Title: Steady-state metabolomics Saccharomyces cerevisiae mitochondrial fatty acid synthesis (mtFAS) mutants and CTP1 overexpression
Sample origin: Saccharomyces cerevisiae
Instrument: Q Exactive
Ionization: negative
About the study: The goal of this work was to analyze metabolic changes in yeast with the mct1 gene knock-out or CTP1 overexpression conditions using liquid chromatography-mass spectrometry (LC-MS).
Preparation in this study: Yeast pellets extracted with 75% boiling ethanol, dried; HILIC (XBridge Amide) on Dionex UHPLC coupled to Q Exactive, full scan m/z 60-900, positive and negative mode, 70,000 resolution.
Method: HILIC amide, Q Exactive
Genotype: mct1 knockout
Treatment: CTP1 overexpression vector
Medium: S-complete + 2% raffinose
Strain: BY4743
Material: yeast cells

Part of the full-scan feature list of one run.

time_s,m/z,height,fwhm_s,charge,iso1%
68,131.041,2.2e6,2,-,-
68,119.045,2.2e6,1,-,-
68,135.945,1.9e6,2,-,-
68,140.026,1.9e6,2,-,-
68,93.046,1.9e6,2,-,-
68,151.052,1.9e6,45,-,-
68,209.083,1.8e6,2,-,-
68,265.121,1.7e6,6,-,-
68,168.057,1.6e6,7,-,-
68,180.078,1.6e6,12,-,-
68,137.072,1.3e6,2,-,-
68,234.079,1.3e6,6,-,-
68,143.049,1.3e6,2,-,-
68,216.089,6.0e6,2,-,-
68,138.068,5.4e6,2,-,-
68,203.094,3.9e6,8,-,-
68,255.100,3.3e6,4,-,-
68,226.110,3.2e6,2,-,-
68,166.062,2.5e6,2,-,-
68,148.063,2.5e6,3,-,-
68,263.105,2.0e6,6,-,-
68,108.040,1.9e6,1,-,-
68,197.066,1.6e6,2,-,-
68,244.084,1.4e6,3,-,-
68,154.063,1.3e6,6,-,-
68,247.074,1.3e6,11,-,-
69,136.892,8.0e6,2,-,-
69,216.854,1.7e6,3,-,-
70,196.063,9.4e6,33,-,-
70,174.079,6.8e6,43,-,-
70,214.074,6.4e6,44,-,-
70,224.094,5.1e6,4,-,-
70,181.052,4.1e6,20,-,-
70,264.100,3.9e6,3,-,-
70,222.079,3.9e6,4,-,-
70,241.084,3.4e6,4,-,-
70,253.121,2.8e6,14,-,-
70,240.089,2.7e6,4,-,-
70,242.105,2.5e6,4,-,-
70,267.100,2.3e6,3,-,-
70,186.067,2.3e6,6,-,-
70,120.061,2.2e6,1,-,-
70,276.100,2.2e6,3,-,-
70,250.085,2.1e6,2,-,-
70,269.116,2.1e6,4,-,-
70,167.037,2.0e6,2,-,-
70,262.085,1.8e6,4,-,-
70,268.095,1.8e6,3,-,-
70,294.111,1.7e6,2,-,-
70,148.071,1.7e6,6,-,-
70,280.095,1.6e6,6,-,-
70,211.063,1.5e6,6,-,-
70,265.084,1.4e6,4,-,-
70,211.082,1.3e6,3,-,-
70,229.073,1.3e6,7,-,-
70,261.089,1.3e6,4,-,-
70,221.058,1.5e6,5,-,-
70,332.138,1.2e6,3,-,-
71,82.041,6.1e6,3,-,-
71,106.045,4.3e6,3,-,-
71,156.057,9.8e6,3,-,-
71,160.052,7.9e6,40,-,-
71,115.031,7.1e6,19,-,-
71,82.030,6.4e6,2,-,-
71,152.003,2.4e6,2,-,-
71,119.049,2.4e6,7,-,-
71,129.034,2.3e6,3,-,-
71,235.074,2.3e6,1,-,-
71,114.010,1.5e6,4,-,-
71,103.018,1.6e6,2,-,-
72,136.892,6.5e6,1,-,-
72,179.883,4.7e6,2,-,-
72,236.094,2.2e6,6,-,-
72,135.895,2.2e6,2,-,-
72,260.839,2.1e6,1,-,-
72,290.116,2.1e6,1,-,-
72,261.835,1.4e6,1,-,-
72,227.105,6.2e6,4,-,-
72,188.094,6.0e6,43,-,-
72,266.116,4.9e6,2,-,-
72,251.105,4.8e6,20,1,13
72,230.105,3.9e6,6,-,-
72,213.078,3.5e6,1,-,-
72,176.083,3.5e6,6,-,-
72,218.105,2.9e6,6,-,-
72,254.116,2.8e6,1,-,-
72,148.063,2.8e6,6,-,-
72,257.116,2.8e6,6,-,-
72,305.127,2.8e6,2,-,-
72,241.121,2.7e6,2,-,-
72,281.116,2.4e6,2,-,-
72,202.110,2.3e6,1,-,-
72,291.111,2.2e6,1,-,-
72,175.099,2.1e6,11,-,-
72,308.126,2.1e6,4,-,-
72,238.110,1.8e6,4,-,-
72,160.088,1.8e6,4,-,-
72,270.111,1.8e6,1,-,-
72,303.111,1.7e6,6,-,-
72,229.121,1.6e6,2,-,-
72,306.111,1.6e6,5,-,-
72,163.099,1.5e6,27,-,-
72,179.094,1.4e6,25,-,-
72,344.138,1.4e6,4,-,-
72,228.101,1.4e6,5,-,-
72,192.078,1.4e6,6,-,-
72,190.110,1.4e6,2,-,-
72,244.120,1.4e6,6,-,-
72,279.100,1.4e6,7,-,-
72,256.095,1.3e6,15,-,-
72,331.143,1.3e6,1,-,-
72,285.111,1.3e6,7,-,-
72,217.110,1.2e6,8,-,-
74,156.057,9.4e6,2,-,-
74,129.046,2.9e6,10,-,-
74,191.014,1.9e6,2,-,-
74,120.061,1.5e6,2,-,-
76,179.883,9.4e6,1,-,-
76,136.892,5.9e6,1,-,-
76,261.836,2.5e6,1,-,-
76,149.084,2.1e6,6,-,-
76,201.098,1.4e6,19,-,-
76,96.057,7.8e6,43,-,-
76,82.041,7.4e6,7,-,-
76,108.057,6.3e6,42,-,-
76,226.074,3.5e6,27,-,-
76,148.063,2.8e6,3,-,-
76,199.082,2.0e6,16,-,-
76,103.018,1.6e6,3,-,-
76,238.074,1.3e6,8,-,-
77,96.964,4.4e6,14,-,-
78,199.063,4.2e6,12,-,-
78,94.041,2.4e6,19,-,-
78,120.061,1.8e6,13,-,-
78,209.058,1.7e6,6,-,-
78,161.047,7.4e6,41,1,8
78,82.030,6.6e6,6,-,-
78,158.036,4.8e6,19,-,-
78,146.056,3.4e6,12,-,-
78,208.063,2.7e6,18,-,-
78,131.041,2.7e6,4,-,-
78,91.034,2.6e6,12,-,-
78,103.031,1.8e6,24,-,-
78,184.071,1.5e6,1,-,-
78,120.021,7.3e6,4,-,-
78,143.037,6.5e6,13,-,-
78,117.021,4.8e6,4,-,-
78,141.021,4.4e6,4,-,-
78,108.021,4.3e6,4,-,-
78,144.021,3.4e6,4,-,-
78,132.021,3.3e6,4,-,-
78,118.005,3.2e6,4,-,-
78,121.028,3.1e6,4,-,-
78,145.016,2.5e6,1,-,-
78,124.016,2.4e6,2,-,-
78,186.042,2.4e6,2,-,-
78,174.042,2.3e6,4,-,-
78,190.062,2.3e6,10,-,-
78,171.032,2.1e6,4,-,-
78,130.029,1.9e6,2,-,-
78,102.010,1.8e6,4,-,-
78,168.032,1.4e6,4,-,-
78,101.000,1.4e6,4,-,-
79,85.004,4.8e6,40,-,-
79,259.839,7.6e6,2,-,-
79,196.886,4.3e6,1,-,-
79,136.892,3.7e6,1,-,-
79,194.928,1.7e6,3,-,-
80,93.010,9.0e6,11,-,-
80,103.018,2.0e6,1,-,-
80,82.041,7.0e6,2,-,-
80,82.030,6.0e6,2,-,-
80,278.116,3.4e6,6,-,-
80,280.132,2.0e6,2,-,-
80,217.073,1.7e6,20,-,-
81,162.079,5.4e6,37,-,-
81,81.046,3.6e6,2,-,-
81,214.110,2.9e6,19,-,-
81,252.089,1.8e6,3,-,-
81,137.084,1.4e6,7,-,-
81,174.087,1.4e6,16,-,-
82,179.883,4.4e6,2,-,-
82,81.046,4.2e6,8,-,-
82,204.089,4.1e6,42,-,-
82,135.068,4.1e6,22,-,-
82,160.063,3.7e6,44,-,-
82,176.094,2.5e6,14,-,-
82,226.093,1.5e6,21,-,-
82,160.071,2.6e6,14,-,-
82,122.073,1.6e6,24,-,-
82,133.057,1.7e6,15,-,-
83,82.041,6.5e6,2,-,-
83,82.030,5.9e6,2,-,-
83,107.038,3.8e6,3,-,-
83,106.037,2.7e6,2,-,-
83,106.046,2.0e6,1,-,-
83,221.058,1.7e6,5,-,-
83,89.015,1.0e7,3,1,6
83,107.026,1.0e7,19,-,-
83,169.052,8.8e6,20,1,9
83,187.063,8.3e6,20,-,-
83,211.074,7.0e6,16,-,-
83,223.074,5.2e6,24,-,-
83,199.074,4.1e6,38,-,-
83,187.074,3.5e6,25,-,-
83,176.998,3.3e6,3,-,-
83,212.058,3.0e6,4,-,-
83,229.084,3.0e6,13,-,-
83,152.003,2.9e6,4,-,-
83,197.058,2.7e6,3,-,-
83,108.040,2.2e6,3,-,-
83,176.058,1.8e6,14,-,-
83,197.047,1.6e6,7,-,-
83,95.062,1.4e6,4,-,-
83,137.060,1.4e6,9,-,-
83,186.086,1.3e6,19,-,-
83,194.047,1.3e6,2,-,-
83,110.025,1.3e6,9,-,-
83,136.056,1.3e6,3,-,-
83,180.032,1.3e6,3,-,-
83,156.057,9.9e6,36,-,-
83,252.100,6.6e6,11,-,-
83,239.105,6.1e6,37,-,-
83,243.100,3.7e6,43,-,-
83,238.085,3.4e6,9,-,-
83,240.100,2.4e6,13,-,-
83,279.111,2.2e6,2,-,-
83,317.127,1.8e6,2,-,-
83,296.127,1.7e6,5,-,-
83,224.058,1.6e6,13,-,-
83,277.096,1.3e6,10,-,-
83,106.050,1.2e6,6,-,-
84,82.041,5.0e6,2,-,-
85,259.839,8.9e6,1,-,-
85,179.883,2.5e6,1,-,-
85,339.120,2.1e6,3,-,-
85,351.120,1.9e6,5,-,-
85,136.892,1.5e6,2,-,-
85,144.965,1.3e6,4,-,-
86,82.030,6.4e6,1,-,-
86,103.018,2.0e6,3,-,-
86,82.041,7.3e6,7,-,-
86,106.046,1.7e6,2,-,-
87,337.206,2.4e6,5,-,-
87,307.195,3.5e6,4,1,17
87,489.277,1.8e6,5,-,-
87,401.071,1.5e6,3,-,-
87,82.030,6.5e6,2,-,-
87,106.045,6.0e6,3,-,-
87,309.174,5.9e6,4,-,-
87,279.163,3.6e6,4,-,-
87,268.147,1.9e6,4,-,-
87,580.331,1.5e6,4,-,-
87,321.210,1.5e6,5,-,-
88,183.031,1.7e6,4,-,-
88,136.892,1.4e6,1,-,-
88,106.005,1.3e6,2,-,-
88,121.028,2.8e6,5,-,-
89,365.237,1.3e6,3,-,-
89,152.083,1.3e6,17,-,-
89,323.190,1.3e6,6,-,-
89,471.267,2.7e6,4,1,40
89,363.115,1.3e6,3,-,-
89,353.200,3.6e6,4,-,-
89,279.127,2.8e6,6,-,-
89,450.289,1.2e6,4,-,-
90,120.061,2.2e6,7,-,-
90,263.132,2.0e6,4,-,-
90,135.040,1.7e6,4,-,-
90,349.205,1.7e6,6,-,-
90,81.046,4.6e6,8,-,-
90,131.041,3.2e6,2,-,-
90,185.071,1.8e6,7,-,-
90,134.040,1.5e6,2,-,-
90,147.040,1.4e6,7,-,-
90,92.014,1.4e6,6,-,-
90,176.066,1.3e6,7,-,-
90,170.047,4.9e6,2,-,-
90,135.020,2.6e6,3,-,-
90,149.055,1.4e6,5,-,-
91,297.153,9.1e6,5,1,18
91,397.227,2.0e6,4,-,-
91,267.154,1.6e6,3,-,-
91,441.253,1.9e6,3,-,-
91,259.839,6.0e6,1,-,-
92,121.028,3.1e6,1,-,-
92,118.005,2.7e6,1,-,-
92,124.016,1.9e6,1,-,-
92,134.056,1.4e6,3,-,-
92,283.111,1.3e6,3,-,-
93,281.143,2.4e6,4,-,-
93,291.200,1.8e6,3,-,-
94,82.030,6.3e6,2,-,-
94,121.056,1.9e6,5,-,-
94,114.010,1.4e6,6,-,-
94,303.126,2.8e6,4,-,-
94,277.184,2.2e6,5,-,-
95,173.047,9.0e6,22,1,11
95,149.047,8.2e6,17,-,-
95,82.041,7.9e6,4,-,-
95,82.030,7.1e6,4,-,-
95,147.032,7.0e6,4,-,-
95,159.032,6.8e6,4,-,-
95,95.025,6.8e6,20,-,-
95,182.047,6.6e6,7,1,8
95,158.047,6.3e6,21,-,-
95,110.036,5.9e6,43,-,-
95,106.045,5.5e6,2,-,-
95,108.021,5.3e6,3,-,-
95,117.021,5.1e6,4,-,-
95,188.058,4.9e6,17,-,-
95,141.021,4.8e6,4,-,-
95,104.026,4.0e6,8,-,-
95,144.044,3.7e6,6,-,-
95,79.030,3.6e6,11,-,-
95,185.047,3.5e6,11,-,-
95,121.028,3.3e6,4,-,-
95,131.041,3.2e6,2,-,-
95,111.020,2.9e6,21,-,-
95,145.016,2.9e6,5,-,-
95,97.005,2.7e6,2,-,-
95,119.037,2.6e6,8,-,-
95,77.014,2.5e6,5,-,-
95,124.016,2.4e6,1,-,-
95,227.069,2.4e6,12,-,-
95,176.047,2.4e6,43,-,-
95,203.058,2.2e6,20,-,-
95,198.042,2.1e6,4,-,-
95,122.056,1.8e6,3,-,-
95,103.018,1.7e6,6,-,-
95,106.046,1.6e6,3,-,-
95,136.016,1.5e6,3,-,-
95,114.020,1.5e6,9,-,-
95,175.026,1.4e6,12,-,-
95,168.032,1.3e6,5,-,-
95,123.032,1.3e6,6,-,-
95,184.063,1.0e7,41,-,-
95,150.068,9.4e6,28,-,-
95,200.058,4.6e6,20,-,-
95,134.060,4.3e6,42,-,-
95,164.047,3.9e6,19,-,-
95,201.090,3.3e6,4,-,-
95,133.056,1.9e6,2,-,-
95,120.044,1.4e6,7,-,-
95,140.047,1.3e6,4,-,-
95,288.114,5.1e6,1,-,-
95,303.126,3.4e6,1,-,-
95,148.063,3.3e6,31,-,-
95,231.100,1.3e6,3,-,-
96,132.040,2.8e6,4,-,-
96,179.058,1.7e6,18,-,-
96,126.905,1.0e7,5,-,-
96,226.830,3.9e6,3,-,-
96,156.032,1.8e6,5,-,-
96,142.016,1.4e6,5,-,-
97,102.010,2.9e6,4,-,-
98,134.895,5.0e6,1,-,-
98,112.986,2.7e6,2,-,-
98,136.892,1.5e6,3,-,-
98,191.058,3.2e6,23,-,-
99,254.105,1.5e6,3,-,-
99,193.073,1.4e6,17,-,-
99,82.041,5.9e6,1,-,-
99,81.046,3.7e6,2,-,-
99,275.094,7.0e6,2,-,-
100,314.176,1.5e6,4,-,-
101,134.895,1.0e7,1,-,-
101,112.986,2.0e6,2,-,-
101,135.971,1.4e6,2,-,-
101,82.030,6.5e6,2,-,-
101,82.041,6.4e6,3,-,-
101,189.042,1.9e6,12,-,-
102,196.886,1.9e6,1,-,-
102,274.098,1.7e6,4,-,-
102,290.116,1.5e6,9,-,-
102,195.139,1.5e6,3,-,-
102,241.996,3.7e6,4,-,-
102,242.995,1.5e6,4,-,-
102,81.046,4.2e6,3,-,-
103,165.078,2.8e6,37,-,-
103,447.134,8.0e6,2,1,26
103,697.291,3.4e6,1,1,34
103,915.600,3.3e6,2,1,63
103,671.268,2.6e6,3,1,36
103,215.105,2.1e6,2,-,-
103,110.073,2.0e6,23,-,-
103,305.127,2.0e6,4,-,-
103,151.099,1.9e6,3,-,-
103,123.068,1.5e6,3,-,-
103,226.085,1.5e6,4,-,-
103,379.216,8.9e6,4,1,20
103,269.131,4.9e6,3,1,22
104,82.030,5.8e6,2,-,-
104,106.045,4.5e6,5,-,-
104,106.046,1.6e6,2,-,-
104,174.031,1.4e6,10,-,-
104,108.040,2.8e6,2,-,-
104,185.028,2.5e6,5,-,-
105,91.034,2.2e6,13,-,-
105,119.045,2.1e6,3,-,-
